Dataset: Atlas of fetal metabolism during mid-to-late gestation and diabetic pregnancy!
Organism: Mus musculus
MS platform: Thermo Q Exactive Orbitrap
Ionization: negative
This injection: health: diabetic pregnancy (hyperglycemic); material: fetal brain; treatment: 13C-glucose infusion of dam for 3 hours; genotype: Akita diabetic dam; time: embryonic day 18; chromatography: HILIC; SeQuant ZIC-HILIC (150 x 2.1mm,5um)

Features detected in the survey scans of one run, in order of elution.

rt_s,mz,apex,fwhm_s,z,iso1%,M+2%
571,203.1027,2.9e4,13,-,-,-
571,310.9875,2.0e4,30,-,-,-
574,625.9307,2.0e5,23,1,31,18
574,500.9707,1.9e5,20,-,-,-
574,427.0249,1.1e5,23,1,22,-
574,276.9802,9.1e4,23,-,-,-
574,565.9598,7.9e4,16,2,45,-
574,723.9094,7.7e4,20,-,-,-
574,609.0865,7.7e4,16,-,-,-
574,505.9479,6.3e4,20,-,-,-
574,505.6843,6.1e4,23,3,86,-
574,293.9685,6.1e4,20,-,-,-
574,505.9557,4.6e4,16,-,-,-
574,707.0641,4.4e4,13,-,-,-
574,323.0277,3.9e4,26,-,-,-
574,641.9105,3.8e4,20,-,-,-
574,312.4633,3.4e4,16,-,-,-
574,346.0550,2.7e4,42,-,-,-
574,294.0145,2.6e4,13,-,-,-
574,178.9022,2.6e4,59,-,-,-
574,126.0018,2.3e4,13,-,-,-
574,79.9556,2.3e4,23,-,-,-
574,193.1068,1.2e4,23,-,-,-
577,252.4900,1.6e5,20,-,-,-
577,338.9877,1.2e5,16,-,-,-
577,271.9995,1.2e5,16,-,-,-
577,543.9333,9.0e4,23,-,-,-
577,545.9664,8.7e4,23,-,-,-
577,570.9620,7.5e4,23,1,30,-
577,284.9775,6.9e4,26,2,24,-
577,576.9469,6.9e4,16,2,65,-
577,536.0677,6.7e4,16,-,-,-
577,480.9706,6.1e4,13,-,-,-
577,449.0327,5.2e4,16,-,-,-
577,524.9603,4.6e4,13,-,-,-
577,182.9961,4.5e4,85,-,-,-
577,465.4748,4.4e4,16,-,-,-
577,528.4578,4.2e4,16,-,-,-
577,647.9144,4.1e4,30,-,-,-
577,535.9450,3.8e4,20,-,-,-
577,264.9749,3.2e4,20,-,-,-
577,308.9776,3.1e4,13,-,-,-
577,442.9741,3.0e4,16,-,-,-
577,583.9641,2.8e4,20,-,-,-
577,135.0496,2.7e4,26,-,-,-
577,275.0097,2.4e4,16,-,-,-
577,126.4976,2.3e4,13,-,-,-
577,88.0026,1.8e4,255,-,-,-
577,249.1490,1.6e4,63,-,-,-
577,185.0806,1.5e4,404,-,-,-
577,100.0390,1.3e4,129,-,-,-
580,467.0434,1.1e5,39,1,22,-
580,317.0984,9.4e4,17,-,-,-
580,501.0407,7.4e4,13,-,-,-
580,549.9368,6.2e4,33,-,-,-
580,456.0208,4.9e4,13,-,-,-
580,175.0348,4.6e4,17,-,-,-
580,415.0748,4.3e4,17,-,-,-
580,424.9764,2.9e4,16,-,-,-
580,388.9648,2.6e4,33,-,-,-
584,519.0508,1.7e5,13,1,30,-
584,263.0352,1.4e5,17,-,-,-
584,264.0387,8.4e4,20,-,-,-
584,393.0068,8.0e4,17,-,-,-
584,766.0169,7.9e4,17,1,34,-
584,358.0022,7.5e4,20,-,-,-
584,254.9905,7.0e4,17,-,-,-
584,378.9805,5.2e4,26,-,-,-
584,339.0353,5.1e4,36,-,-,-
584,282.0285,4.8e4,20,-,-,-
584,296.0073,4.6e4,53,-,-,-
584,360.0088,4.6e4,17,-,-,-
584,336.9992,4.0e4,17,-,-,-
584,787.9882,3.9e4,17,-,-,-
584,742.0666,3.7e4,20,-,-,-
584,341.1083,3.6e4,30,-,-,-
584,160.9608,3.5e4,16,-,-,-
584,445.0115,3.1e4,23,-,-,-
584,282.9617,2.4e4,36,-,-,-
584,220.9823,2.0e4,23,-,-,-
584,200.0023,1.9e4,101,-,-,-
584,130.0406,1.4e4,53,-,-,-
587,500.0817,2.2e5,16,1,35,-
587,545.1013,1.4e5,16,1,24,-
587,262.9623,5.2e4,26,-,-,-
587,407.0523,4.6e4,16,-,-,-
587,373.0995,4.1e4,16,-,-,-
587,230.9958,3.7e4,23,-,-,-
587,281.0035,2.9e4,26,-,-,-
587,302.0641,2.8e4,20,-,-,-
587,260.1247,2.5e4,20,-,-,-
587,400.0402,2.2e4,13,-,-,-
587,220.9698,1.9e4,23,-,-,-
587,205.1589,1.5e4,186,-,-,-
590,302.9453,1.3e5,20,-,-,-
590,566.1221,1.2e5,13,1,41,18
590,569.1320,1.1e5,13,-,-,-
590,205.0343,5.3e4,46,-,-,-
590,406.1821,4.0e4,16,-,-,-
590,401.0813,3.1e4,13,-,-,-
590,460.1788,1.8e4,13,-,-,-
590,100.2654,1.3e4,13,-,-,-
590,478.1064,1.3e4,13,-,-,-
594,492.0852,1.9e5,20,1,17,-
594,443.0155,1.6e5,23,1,15,16
594,495.1095,1.4e5,23,1,19,-
594,545.1487,1.1e5,16,-,-,-
594,182.9550,8.1e4,76,-,-,-
594,513.1205,7.7e4,23,-,-,-
594,810.0782,7.1e4,16,-,-,-
594,415.5197,6.9e4,16,2,34,-
594,444.1013,5.5e4,20,-,-,-
594,200.0553,5.4e4,16,-,-,-
594,705.1496,5.4e4,13,-,-,-
594,129.0418,5.2e4,16,-,-,-
594,479.0365,5.1e4,23,-,-,-
594,75.7708,4.9e4,20,-,-,-
594,130.5331,4.8e4,16,-,-,-
594,121.5181,4.8e4,16,-,-,-
594,832.0489,4.8e4,13,1,49,-
594,475.0848,4.3e4,23,-,-,-
594,108.0365,4.2e4,16,-,-,-
594,244.0456,4.0e4,16,-,-,-
594,118.9972,3.9e4,39,-,-,-
594,156.0290,3.2e4,20,-,-,-
594,408.0891,3.2e4,20,-,-,-
594,274.1405,3.1e4,13,-,-,-
594,585.0943,2.8e4,13,-,-,-
594,226.0349,2.4e4,13,-,-,-
597,403.0083,1.4e5,13,-,-,-
597,423.0415,1.3e5,20,-,-,-
597,303.2246,1.1e5,26,-,-,-
597,182.8984,1.1e5,33,-,-,-
597,187.9945,1.0e5,33,-,-,-
597,303.0683,9.6e4,20,-,-,-
597,629.1567,8.9e4,13,-,-,-
597,194.9049,8.2e4,19,-,-,-
597,116.9271,8.0e4,16,-,-,-
597,303.1401,7.0e4,26,-,-,-
597,326.9799,6.7e4,20,-,-,-
597,325.0523,6.1e4,20,1,24,-
597,341.0295,5.2e4,20,-,-,-
597,94.9916,4.9e4,39,-,-,-
597,303.0595,4.4e4,23,-,-,-
597,727.1323,3.6e4,13,-,-,-
597,341.0386,3.3e4,16,-,-,-
597,459.0648,3.1e4,16,-,-,-
597,514.1699,3.0e4,16,-,-,-
597,521.0197,2.8e4,20,-,-,-
597,706.1011,2.7e4,13,-,-,-
597,381.0602,2.7e4,19,-,-,-
597,149.0078,2.6e4,23,-,-,-
597,155.0445,2.4e4,23,-,-,-
597,423.0287,2.4e4,16,-,-,-
597,443.0969,2.3e4,20,-,-,-
597,615.2583,1.6e4,16,-,-,-
597,303.0545,1.6e4,16,-,-,-
600,201.1348,8.3e4,23,-,-,-
600,303.0279,5.6e4,29,-,-,-
600,347.0465,5.5e4,23,-,-,-
600,263.0413,3.9e4,36,-,-,-
600,365.0448,2.0e4,13,-,-,-
600,123.9007,1.9e4,128,-,-,-
600,643.1160,1.8e4,16,-,-,-
600,316.0335,1.7e4,23,-,-,-
600,423.9923,1.6e4,16,-,-,-
600,303.1162,1.6e4,23,-,-,-
600,206.9667,1.4e4,16,-,-,-
600,259.9700,1.3e4,23,-,-,-
600,158.0810,1.2e4,30,-,-,-
603,168.9800,9.4e4,20,-,-,-
603,288.0831,7.5e4,26,-,-,-
603,593.1574,6.6e4,16,1,20,-
603,387.0441,4.1e4,17,-,-,-
603,196.9278,1.7e4,36,-,-,-
603,361.0175,1.6e4,26,-,-,-
603,172.0241,1.6e4,56,-,-,-
607,271.0567,1.2e5,23,-,-,-
607,338.0655,3.4e4,20,-,-,-
607,195.0069,2.4e4,13,-,-,-
607,182.9773,2.1e4,83,-,-,-
607,182.9470,2.1e4,19,-,-,-
607,144.0289,1.9e4,17,-,-,-
607,184.9685,1.5e4,54,-,-,-
610,744.0824,1.1e5,20,1,23,-
610,371.5374,7.6e4,20,2,31,-
610,356.3866,5.3e4,20,3,33,-
610,380.0141,3.4e4,29,-,-,-
610,307.1509,2.1e4,26,-,-,-
613,353.0038,1.5e5,16,-,-,-
613,667.0631,9.7e4,16,1,51,47
613,298.0232,6.1e4,27,-,-,-
613,318.0934,6.0e4,20,-,-,-
613,569.5502,5.7e4,20,2,49,-
613,175.9975,3.7e4,16,-,-,-
613,753.0816,3.5e4,23,-,-,-
613,822.2316,3.4e4,20,-,-,-
613,630.1171,2.9e4,16,-,-,-
613,641.1078,2.4e4,13,-,-,-
613,329.0274,2.4e4,16,-,-,-
613,671.0756,2.3e4,20,-,-,-
613,580.5407,2.2e4,16,-,-,-
613,671.1177,2.1e4,16,2,59,-
613,677.0898,1.9e4,20,-,-,-
613,807.0960,1.5e4,16,-,-,-
617,588.0735,2.1e5,16,1,22,-
617,259.0124,1.5e5,33,1,9,-
617,731.1003,1.3e5,23,1,35,-
617,306.0664,1.1e5,20,2,32,-
617,254.9810,1.0e5,20,-,-,-
617,182.9908,9.1e4,30,-,-,-
617,655.1093,8.4e4,20,1,28,-
617,649.0939,7.5e4,20,1,41,30
617,275.0879,6.4e4,16,-,-,-
617,622.1273,3.7e4,13,-,-,-
617,293.5337,3.1e4,16,-,-,-
617,248.0228,2.6e4,30,-,-,-
617,623.1255,2.5e4,13,-,-,-
617,682.1101,2.5e4,16,2,77,-
617,184.0602,2.4e4,76,-,-,-
617,747.0687,2.3e4,20,-,-,-
617,70.3483,2.2e4,16,-,-,-
617,618.5375,1.7e4,16,-,-,-
617,218.0120,1.5e4,13,-,-,-
620,610.1116,7.3e4,16,-,-,-
620,210.9714,5.6e4,20,-,-,-
620,262.9528,5.6e4,17,-,-,-
620,304.0781,4.6e4,13,-,-,-
620,140.0704,2.7e4,53,-,-,-
620,200.9854,2.5e4,27,-,-,-
620,182.9791,2.5e4,57,-,-,-
620,182.9454,2.4e4,53,-,-,-
620,226.9409,2.3e4,33,-,-,-
620,554.1216,1.9e4,13,-,-,-
620,274.0565,1.7e4,34,-,-,-
620,769.0486,1.4e4,16,-,-,-
623,247.0566,2.0e5,17,-,-,-
623,204.9979,9.3e4,30,-,-,-
623,244.9518,8.0e4,17,-,-,-
623,351.0562,6.5e4,17,-,-,-
623,169.9841,4.8e4,13,-,-,-
623,229.0458,4.2e4,20,-,-,-
623,228.0505,4.1e4,13,-,-,-
623,288.9492,3.9e4,20,-,-,-
623,182.9739,2.9e4,264,-,-,-
623,300.0388,2.8e4,14,-,-,-
623,186.9641,2.6e4,27,-,-,-
623,829.0744,2.2e4,20,-,-,-
623,720.1058,1.8e4,16,-,-,-
623,773.1958,1.5e4,24,-,-,-
623,312.0071,1.4e4,27,-,-,-
626,313.0035,4.8e4,43,-,-,-
626,359.0396,4.2e4,14,-,-,-
626,96.9331,3.6e4,17,-,-,-
626,365.0354,2.3e4,14,-,-,-
626,390.9806,2.0e4,40,-,-,-
630,138.9693,2.2e5,17,-,-,-
630,348.9019,1.7e5,17,-,-,-
630,264.9421,1.4e5,14,-,-,-
630,401.0495,1.1e5,14,-,-,-
630,344.0286,1.0e5,14,-,-,-
630,282.9526,9.1e4,14,-,-,-
630,216.9178,9.0e4,24,-,-,-
630,308.0473,7.7e4,20,-,-,-
630,272.9138,7.6e4,17,-,-,-
630,271.9244,6.5e4,17,-,-,-
630,404.0424,6.4e4,20,-,-,-
630,272.9214,6.4e4,17,-,-,-
630,254.9033,6.0e4,17,-,-,-
630,136.9387,5.2e4,20,-,-,-
630,306.9973,5.1e4,14,-,-,-
630,152.9163,4.9e4,20,-,-,-
630,232.8827,4.8e4,17,-,-,-
630,176.9316,4.3e4,17,-,-,-
630,330.8916,4.3e4,14,-,-,-
630,97.9581,4.0e4,17,-,-,-
630,395.0869,3.5e4,20,-,-,-
630,374.8983,3.1e4,17,-,-,-
630,218.9435,2.5e4,17,-,-,-
630,296.9212,2.4e4,17,-,-,-
630,192.9089,2.4e4,20,-,-,-
630,339.0260,1.9e4,24,-,-,-
630,314.8951,1.8e4,20,-,-,-
630,79.9556,1.8e4,54,-,-,-
630,85.0111,1.2e4,114,-,-,-
634,288.9867,2.0e5,17,1,23,22
634,182.9881,9.1e4,48,-,-,-
634,182.9341,8.8e4,46,-,-,-
634,275.0170,7.5e4,24,1,26,18
634,158.9332,6.2e4,24,-,-,-
634,96.9846,5.9e4,20,-,-,-
634,96.9620,4.2e4,14,-,-,-
634,96.9553,4.0e4,14,-,-,-
634,336.0155,4.0e4,17,-,-,-
634,96.9611,3.0e4,20,-,-,-
634,238.9002,2.4e4,24,-,-,-
634,134.9146,2.4e4,20,-,-,-
634,273.0013,1.8e4,14,-,-,-
634,224.9054,1.6e4,20,-,-,-
634,136.9513,1.5e4,17,-,-,-
634,94.9817,1.3e4,62,-,-,-
634,174.9074,1.1e4,14,-,-,-
634,232.8924,1.1e4,20,-,-,-
634,120.9365,1.1e4,14,-,-,-
637,539.9821,4.6e4,17,-,-,-
637,254.9906,3.0e4,17,-,-,-
637,184.9345,2.5e4,58,-,-,-
637,220.5038,1.9e4,21,-,-,-
637,265.4668,1.8e4,21,-,-,-
637,296.1720,1.2e4,14,-,-,-
640,190.9473,1.3e5,17,-,-,-
640,191.0483,1.3e5,24,-,-,-
640,372.9697,1.2e5,21,1,39,28
640,130.0213,1.1e5,17,-,-,-
640,183.0301,8.7e4,24,-,-,-
640,402.9939,8.5e4,28,-,-,-
640,526.9092,6.0e4,24,1,26,-
640,176.0183,5.8e4,17,-,-,-
640,463.9987,5.1e4,24,-,-,-
640,131.0247,4.0e4,17,-,-,-
640,192.0507,3.9e4,34,-,-,-
640,252.9592,3.7e4,24,-,-,-
640,111.0186,3.7e4,41,-,-,-
640,193.0540,3.7e4,28,-,-,-
640,190.9825,3.7e4,21,-,-,-
640,182.9291,3.6e4,41,-,-,-
640,192.9528,3.6e4,24,-,-,-
640,602.9052,3.6e4,24,-,-,-
640,190.9865,3.6e4,21,-,-,-
640,463.9835,3.5e4,24,-,-,-
640,520.9057,3.1e4,24,-,-,-
640,187.1441,2.8e4,24,-,-,-
640,371.9737,2.7e4,21,-,-,-
640,493.9446,2.7e4,17,-,-,-
640,193.0329,2.6e4,24,-,-,-
640,362.0502,2.1e4,17,-,-,-
640,290.9671,2.0e4,21,-,-,-
640,522.9398,2.0e4,24,-,-,-
640,191.0361,2.0e4,17,-,-,-
640,191.0006,2.0e4,24,-,-,-
640,177.0218,1.9e4,14,-,-,-
640,86.0314,1.9e4,17,-,-,-
640,473.4723,1.8e4,17,-,-,-
640,240.9763,1.8e4,21,-,-,-
640,273.4642,1.3e4,17,-,-,-
640,158.9236,1.2e4,21,-,-,-
644,294.9927,2.0e5,24,1,27,-
644,112.0107,1.5e5,24,-,-,-
644,212.9883,9.4e4,21,1,24,24
644,249.1446,8.5e4,21,-,-,-
644,113.0141,7.7e4,24,-,-,-
644,296.9994,6.4e4,24,1,27,-
644,213.0007,6.1e4,28,-,-,-
644,293.9967,5.2e4,24,-,-,-
644,128.0704,3.9e4,31,-,-,-
644,310.9665,2.6e4,17,-,-,-
644,624.8865,2.5e4,28,-,-,-
644,246.9764,1.9e4,21,-,-,-
644,323.0279,1.5e4,21,-,-,-
644,217.0149,1.5e4,14,-,-,-
647,366.0256,1.0e5,17,1,20,-
647,230.9989,8.4e4,24,1,25,27
647,191.0450,8.0e4,14,-,-,-
647,191.0535,4.1e4,24,-,-,-
647,606.0748,3.7e4,17,-,-,-
647,191.9496,3.4e4,17,-,-,-
647,607.0780,3.0e4,21,1,54,-
647,252.9812,2.7e4,24,-,-,-
647,114.0175,2.4e4,24,-,-,-
647,88.0105,2.1e4,24,-,-,-
647,182.5085,2.0e4,17,-,-,-
647,234.9830,1.8e4,35,-,-,-
647,610.0885,1.7e4,21,-,-,-
647,191.0044,1.7e4,24,-,-,-
647,300.9498,1.6e4,28,-,-,-
647,310.9775,1.6e4,31,-,-,-
647,388.0075,1.3e4,14,-,-,-
651,183.0281,1.1e5,21,-,-,-
651,262.0563,1.1e5,21,-,-,-
651,604.0685,1.0e5,21,1,48,-
651,192.0930,4.1e4,28,-,-,-
651,193.0968,3.7e4,28,-,-,-
651,215.0080,1.5e4,24,-,-,-
654,175.0237,2.1e5,21,1,7,-
654,191.0891,1.3e5,31,-,-,-
654,205.0343,1.2e5,17,-,-,-
654,341.9980,9.7e4,28,1,27,20
654,345.0081,8.3e4,28,-,-,-
654,189.1236,7.8e4,21,-,-,-
654,360.9699,7.5e4,56,1,22,13
654,404.1302,4.4e4,17,-,-,-
654,211.1055,1.8e4,14,-,-,-
654,83.9928,1.2e4,96,-,-,-
654,96.9932,1.2e4,123,-,-,-
657,503.9435,6.9e4,24,-,-,-
657,94.9916,6.6e4,61,-,-,-
657,168.9898,4.5e4,28,2,19,-
657,244.0457,3.0e4,21,-,-,-
657,458.9479,1.6e4,24,-,-,-
657,360.9578,1.3e4,45,-,-,-
